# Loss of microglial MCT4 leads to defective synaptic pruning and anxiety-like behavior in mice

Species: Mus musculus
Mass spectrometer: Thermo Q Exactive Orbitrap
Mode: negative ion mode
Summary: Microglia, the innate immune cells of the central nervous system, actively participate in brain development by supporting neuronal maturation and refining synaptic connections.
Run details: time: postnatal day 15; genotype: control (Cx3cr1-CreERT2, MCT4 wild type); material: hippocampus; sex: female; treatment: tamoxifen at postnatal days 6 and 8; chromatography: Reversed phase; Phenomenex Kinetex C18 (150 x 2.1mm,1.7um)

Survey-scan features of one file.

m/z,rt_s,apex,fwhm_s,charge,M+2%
116.932,140,8.9e3,4,-,-
597.367,140,8.4e3,23,-,-
466.308,140,6.1e3,6,-,-
99.007,140,5.8e3,28,-,-
468.233,140,5.6e3,13,-,-
397.254,140,5.4e3,6,-,-
85.028,140,4.7e3,7,-,-
780.518,140,4.7e3,7,-,-
531.247,140,4.7e3,7,-,-
307.202,140,4.5e3,6,-,-
160.070,140,4.2e3,4,-,-
451.324,140,4.0e3,9,-,-
103.016,141,1.3e4,2,-,-
128.011,141,8.7e3,2,-,-
393.312,141,6.6e3,22,-,-
509.260,141,6.4e3,10,-,-
114.018,141,4.5e3,3,-,-
702.542,141,4.6e3,8,-,-
225.185,142,7.0e4,3,1,-
377.290,142,4.9e4,30,-,-
423.270,142,1.1e4,28,1,-
390.291,142,9.0e3,7,-,-
271.228,142,9.0e3,2,-,-
642.574,142,6.2e3,4,-,-
93.824,142,5.1e3,39,-,-
585.527,142,5.1e3,8,-,-
127.075,142,5.0e3,7,-,-
343.267,142,5.0e3,6,-,-
612.330,142,3.6e3,3,-,-
255.233,142,4.2e4,23,1,-
449.294,142,2.8e4,21,1,-
465.306,142,1.8e4,18,-,-
219.175,142,9.0e3,7,-,-
347.262,142,8.5e3,28,-,-
614.357,142,8.0e3,13,-,-
804.575,142,4.9e3,14,-,-
97.578,142,4.1e3,14,-,-
125.059,142,3.9e3,2,-,-
239.092,142,3.9e3,4,-,-
403.324,143,2.7e4,22,-,-
641.571,143,7.1e3,26,-,-
331.139,143,5.9e3,11,-,-
495.318,143,3.7e3,7,-,-
137.023,143,3.6e3,5,-,-
405.286,143,3.3e3,5,-,-
387.293,143,3.9e4,46,-,-
121.028,143,3.9e4,8,-,-
361.278,143,2.8e4,17,-,-
446.241,143,2.8e4,23,-,-
461.290,143,1.7e4,3,-,-
795.517,143,1.4e4,4,1,-
461.349,143,1.3e4,8,1,-
392.319,143,1.1e4,22,-,-
807.517,143,1.1e4,6,-,-
381.260,143,6.6e3,17,-,-
535.350,143,4.3e3,6,-,-
301.129,143,4.0e3,6,-,-
273.098,143,3.7e3,3,-,-
769.502,144,2.6e4,4,1,23
165.040,144,2.1e4,3,-,-
120.019,145,7.5e4,3,-,-
174.041,145,2.2e4,6,-,-
388.297,145,1.2e4,25,-,-
134.058,145,5.9e3,5,-,-
148.025,145,5.8e3,9,-,-
134.054,145,5.6e3,4,-,-
199.097,145,5.3e3,7,-,-
123.038,145,4.7e3,4,-,-
878.496,145,4.4e3,5,-,-
257.139,145,3.8e3,4,-,-
90.008,145,1.0e5,1,-,-
147.030,145,8.1e4,6,1,-
141.019,145,6.6e4,2,-,-
116.024,145,4.6e4,2,-,-
117.019,145,4.0e4,2,-,-
118.003,145,3.9e4,2,-,-
145.014,145,3.3e4,6,-,-
155.035,145,3.1e4,3,-,-
144.019,145,2.8e4,2,-,-
524.278,145,2.7e4,4,1,-
170.046,145,2.5e4,6,-,-
297.243,145,2.5e4,3,-,-
146.035,145,2.3e4,5,-,-
119.024,145,2.2e4,5,-,-
66.008,145,1.9e4,8,-,-
142.040,145,1.9e4,6,-,-
182.046,145,1.9e4,6,-,-
172.025,145,1.5e4,3,-,-
136.014,145,1.4e4,2,-,-
148.014,145,1.3e4,17,-,-
150.030,145,1.1e4,5,-,-
185.046,145,1.0e4,6,-,-
183.030,145,9.8e3,6,-,-
160.025,145,9.3e3,11,-,-
183.041,145,8.9e3,3,-,-
212.057,145,8.0e3,17,-,-
166.015,145,8.0e3,7,-,-
132.006,145,8.0e3,8,-,-
154.027,145,7.9e3,7,-,-
160.014,145,7.1e3,6,-,-
701.539,145,6.9e3,22,-,-
194.046,145,6.1e3,3,-,-
199.037,145,6.0e3,4,-,-
143.106,145,4.9e3,10,-,-
539.325,145,4.6e3,9,-,-
149.993,145,4.3e3,9,-,-
129.044,145,3.9e3,3,-,-
213.185,146,6.4e4,2,1,-
589.335,146,1.6e4,14,-,-
282.252,146,9.4e3,9,-,-
116.932,146,5.7e3,14,-,-
389.357,146,5.4e3,7,-,-
169.086,146,4.9e3,8,-,-
155.070,146,4.6e3,19,-,-
227.092,146,4.3e3,10,-,-
313.165,146,4.2e3,12,-,-
747.516,146,3.6e3,7,-,-
287.113,146,3.5e3,9,-,-
329.160,146,3.3e3,4,-,-
359.171,146,3.2e3,4,-,-
187.097,146,1.8e4,4,-,-
389.268,146,4.4e3,4,-,-
375.261,147,5.5e3,13,-,-
455.275,147,4.0e3,6,-,-
345.155,147,3.5e3,7,-,-
251.201,147,4.0e4,3,-,-
437.290,147,3.4e4,4,1,-
124.006,147,2.7e4,18,-,-
413.245,147,8.9e3,3,-,-
185.057,147,4.6e3,5,-,-
99.044,147,4.6e3,13,-,-
552.273,148,3.4e4,3,1,-
157.122,148,1.8e4,5,-,-
116.922,148,8.1e3,6,-,-
125.899,148,6.9e3,12,-,-
277.217,148,9.4e4,2,1,-
90.008,148,8.8e4,3,-,-
108.019,148,4.7e4,3,-,-
93.008,148,4.7e4,3,-,-
116.024,148,3.9e4,3,-,-
171.102,148,3.8e4,2,-,-
159.030,148,3.3e4,4,-,-
117.019,148,3.2e4,3,-,-
118.003,148,2.9e4,4,-,-
104.024,148,2.6e4,3,-,-
100.998,148,2.4e4,6,-,-
132.019,148,2.3e4,4,-,-
69.008,148,2.2e4,3,-,-
94.003,148,1.8e4,8,-,-
97.003,148,1.8e4,4,-,-
102.008,148,1.6e4,6,-,-
107.011,148,1.5e4,7,-,-
65.997,148,1.3e4,3,-,-
158.010,148,7.0e3,17,-,-
93.019,148,6.8e3,3,-,-
161.009,148,6.5e3,10,-,-
169.015,148,6.0e3,7,-,-
189.041,148,5.9e3,15,-,-
830.590,148,3.6e3,4,-,-
239.201,149,3.4e4,2,-,-
103.016,149,1.6e4,6,-,-
82.016,149,4.9e3,5,-,-
171.138,149,4.9e3,22,-,-
359.171,149,3.3e3,4,-,-
157.086,150,1.3e4,3,-,-
390.291,150,8.9e3,3,-,-
389.267,150,6.7e3,10,-,-
745.502,150,5.2e3,4,-,-
156.000,150,4.9e3,4,-,-
85.028,150,4.6e3,9,-,-
289.129,150,4.5e3,14,-,-
92.926,150,3.9e3,7,-,-
227.068,150,3.7e3,3,-,-
125.059,150,3.7e3,4,-,-
111.007,150,3.7e3,10,-,-
835.531,151,6.5e3,9,-,-
771.517,151,6.2e3,4,1,-
814.538,151,5.9e3,12,-,-
117.054,151,3.7e3,4,-,-
788.523,152,9.7e4,20,1,13
135.893,152,5.5e4,3,-,-
389.283,152,4.7e4,23,1,-
392.308,152,4.3e4,69,-,-
389.288,152,4.1e4,62,-,-
121.028,152,4.1e4,9,-,-
281.248,152,3.9e4,18,-,-
500.278,152,2.9e4,4,1,-
180.033,152,2.8e4,5,-,-
132.899,152,2.5e4,2,-,-
128.034,152,2.0e4,22,-,-
137.891,152,1.7e4,3,-,-
97.328,152,1.7e4,63,-,-
375.268,152,1.4e4,28,-,-
611.383,152,1.4e4,17,-,-
480.309,152,1.3e4,9,-,-
375.273,152,1.3e4,21,-,-
555.349,152,1.1e4,5,-,-
98.396,152,1.1e4,3,-,-
622.541,152,9.7e3,5,1,-
429.213,152,9.2e3,8,-,-
547.421,152,8.7e3,26,-,-
116.931,152,8.6e3,3,-,-
125.899,152,8.3e3,4,-,-
116.932,152,8.0e3,21,-,-
598.497,152,8.0e3,8,-,-
470.286,152,7.2e3,6,-,-
255.087,152,6.6e3,22,-,-
216.853,152,6.3e3,8,-,-
276.029,152,6.2e3,7,-,-
115.002,152,6.2e3,13,-,-
125.023,152,6.0e3,14,-,-
390.277,152,5.3e3,4,-,-
239.092,152,5.3e3,30,-,-
84.725,152,5.1e3,21,-,-
156.990,152,5.1e3,7,-,-
172.957,152,4.9e3,12,-,-
608.525,152,4.5e3,4,-,-
369.268,152,4.5e3,4,-,-
585.528,152,4.2e3,4,-,-
240.077,152,4.1e3,3,-,-
816.575,152,3.9e3,4,-,-
243.100,152,3.7e3,8,-,-
224.093,152,3.2e3,2,-,-
524.277,152,7.2e4,3,1,-
786.507,152,9.5e3,14,-,-
742.539,152,5.0e3,6,-,-
199.097,152,4.1e3,7,-,-
747.515,152,3.5e3,4,-,-
225.113,152,3.4e3,4,-,-
100.998,153,2.5e4,2,-,-
90.008,153,9.1e4,2,-,-
93.008,153,4.4e4,2,-,-
117.019,153,3.6e4,2,-,-
94.003,153,2.1e4,2,-,-
528.272,153,2.0e4,3,1,-
399.220,154,9.2e4,2,1,-
711.505,154,4.7e4,2,1,-
75.808,154,3.3e4,2,-,-
777.624,154,2.2e4,2,-,-
385.236,154,1.1e4,2,-,-
125.899,154,7.8e3,5,-,-
557.496,154,6.0e4,2,1,-
323.189,154,1.1e4,2,-,-
298.156,155,4.0e3,12,-,-
201.088,155,5.2e3,10,-,-
276.029,155,4.2e3,7,-,-
299.223,156,7.5e3,3,-,-
787.511,156,3.8e3,6,-,-
130.027,156,1.5e4,9,-,-
128.011,156,1.2e4,8,-,-
132.030,156,8.7e3,17,-,-
185.057,156,7.4e3,8,-,-
169.014,156,7.2e3,6,-,-
195.041,156,6.7e3,13,-,-
134.058,156,6.1e3,7,-,-
154.027,156,5.9e3,6,-,-
210.041,156,5.7e3,5,-,-
227.068,156,4.7e3,8,-,-
375.261,156,4.6e3,7,-,-
197.082,156,4.5e3,10,-,-
199.037,156,4.2e3,8,-,-
390.277,156,3.8e3,6,-,-
583.512,157,9.1e4,3,1,-
135.893,157,6.1e4,3,-,-
554.346,157,3.6e4,10,-,-
349.205,157,2.0e4,3,-,-
540.330,157,1.5e4,10,-,-
137.891,157,1.5e4,4,-,-
818.591,157,1.4e4,16,1,-
530.301,157,1.2e4,12,-,-
375.318,157,1.1e4,24,-,-
835.533,157,9.3e3,3,-,-
160.014,157,6.9e3,8,-,-
181.051,157,6.4e3,6,-,-
116.933,157,6.1e3,5,-,-
612.385,157,6.1e3,13,-,-
204.088,157,5.8e3,8,-,-
878.496,157,5.7e3,10,-,-
169.038,157,5.7e3,14,-,-
224.093,157,5.6e3,6,-,-
273.098,157,5.4e3,3,-,-
158.054,157,5.3e3,8,-,-
160.934,157,5.1e3,6,-,-
537.383,157,5.0e3,5,-,-
331.140,157,4.8e3,13,-,-
750.543,157,4.6e3,9,-,-
359.171,157,4.6e3,8,-,-
532.299,157,4.5e3,3,-,-
97.578,157,4.4e3,8,-,-
125.059,157,4.2e3,13,-,-
125.023,157,4.1e3,9,-,-
115.075,157,3.8e3,23,-,-
243.087,157,3.4e3,5,-,-
329.160,157,3.3e3,6,-,-
390.300,157,2.2e4,5,-,-
390.285,157,1.2e4,10,-,-
804.575,157,6.1e3,21,-,-
330.291,157,5.6e3,7,-,-
226.996,157,5.6e3,12,-,-
84.949,157,5.6e3,12,-,-
151.039,157,5.0e3,4,-,-
770.512,157,4.4e3,7,-,-
742.539,157,4.3e3,7,-,-
243.123,157,4.2e3,17,-,-
141.019,158,5.6e4,7,-,-
144.019,158,3.0e4,6,-,-
156.030,158,2.4e4,11,-,-
103.016,158,2.1e4,5,-,-
89.013,158,2.0e4,4,-,-
133.998,158,1.6e4,6,-,-
131.011,158,1.2e4,10,-,-
183.030,158,1.0e4,8,-,-
165.019,158,5.9e3,8,-,-
128.024,158,5.6e3,4,-,-
194.046,158,5.2e3,6,-,-
202.036,158,4.7e3,5,-,-
118.003,158,4.2e4,5,-,-
102.008,158,2.1e4,3,-,-
93.008,159,6.7e4,3,-,-
108.019,159,6.3e4,3,-,-
116.024,159,5.7e4,3,-,-
117.019,159,4.3e4,6,-,-
69.008,159,2.9e4,3,-,-
94.003,159,2.5e4,3,-,-
80.000,159,2.2e4,3,-,-
239.059,159,2.0e4,2,-,-
609.528,159,5.1e4,2,1,-
365.247,159,5.0e4,2,-,-
375.274,159,3.6e4,2,-,-
367.244,159,1.5e4,4,-,-
109.003,159,1.3e4,5,-,-
100.002,159,5.1e3,10,-,-
148.033,159,5.0e3,11,-,-
500.278,160,5.3e4,5,1,-
810.506,160,1.4e4,11,-,-
121.028,160,3.8e4,12,-,-
797.532,160,2.0e4,4,-,-
125.899,160,1.2e4,6,-,-
375.313,160,7.8e3,22,-,-
311.295,160,6.8e3,2,-,-
138.889,160,5.7e3,8,-,-
485.271,160,5.4e3,14,-,-
160.934,160,5.3e3,9,-,-
313.165,160,4.3e3,5,-,-
845.608,160,4.1e3,13,-,-
541.334,160,3.8e3,7,-,-
122.034,161,4.5e4,3,-,-
156.990,161,4.7e3,13,-,-
401.290,162,1.6e4,2,-,-
776.544,162,4.7e3,13,-,-
765.526,162,7.1e4,20,1,-
415.306,162,3.9e4,2,-,-
391.262,162,1.8e4,2,-,-
798.536,162,8.5e3,5,-,-
811.510,162,8.0e3,10,-,-
442.265,162,4.3e3,12,-,-
207.011,162,4.3e3,5,-,-
243.087,162,4.0e3,13,-,-
234.975,163,7.2e3,17,-,-
112.014,163,5.2e3,8,-,-
97.064,163,4.9e3,7,-,-
156.997,163,4.0e3,6,-,-
878.495,163,3.3e3,7,-,-
137.890,163,2.1e4,7,-,-
521.390,163,1.2e4,30,-,-
99.044,163,6.0e3,18,-,-
116.971,163,5.9e3,17,-,-
816.575,163,5.0e3,15,-,-
127.896,163,4.9e3,8,-,-
102.955,163,4.4e3,9,-,-
141.019,164,3.8e4,3,-,-
104.024,164,3.4e4,3,-,-
159.030,164,3.0e4,3,-,-
132.019,164,2.7e4,3,-,-
145.014,164,2.4e4,3,-,-
390.299,164,2.3e4,6,-,-
97.003,164,2.2e4,10,-,-
119.024,164,1.8e4,3,-,-
65.997,164,1.7e4,3,-,-
571.512,164,1.4e4,4,-,-
116.933,164,7.6e3,6,-,-
242.985,164,7.0e3,56,-,-
115.002,164,6.9e3,8,-,-
716.523,164,5.8e3,15,-,-
134.864,164,5.8e3,5,-,-
74.023,164,5.8e3,5,-,-
187.073,164,5.7e3,11,-,-
369.258,164,5.7e3,13,-,-
132.953,164,5.1e3,17,-,-
143.106,164,4.4e3,9,-,-
113.034,164,4.1e3,7,-,-
365.247,164,5.4e4,2,-,-
375.274,164,4.3e4,3,-,-
132.899,164,2.7e4,7,-,-
390.292,164,2.2e4,2,-,-
367.244,164,1.8e4,2,-,-
337.205,164,7.4e3,4,-,-
121.059,164,4.9e3,3,-,-
114.018,164,4.7e3,15,-,-
155.070,164,4.1e3,6,-,-
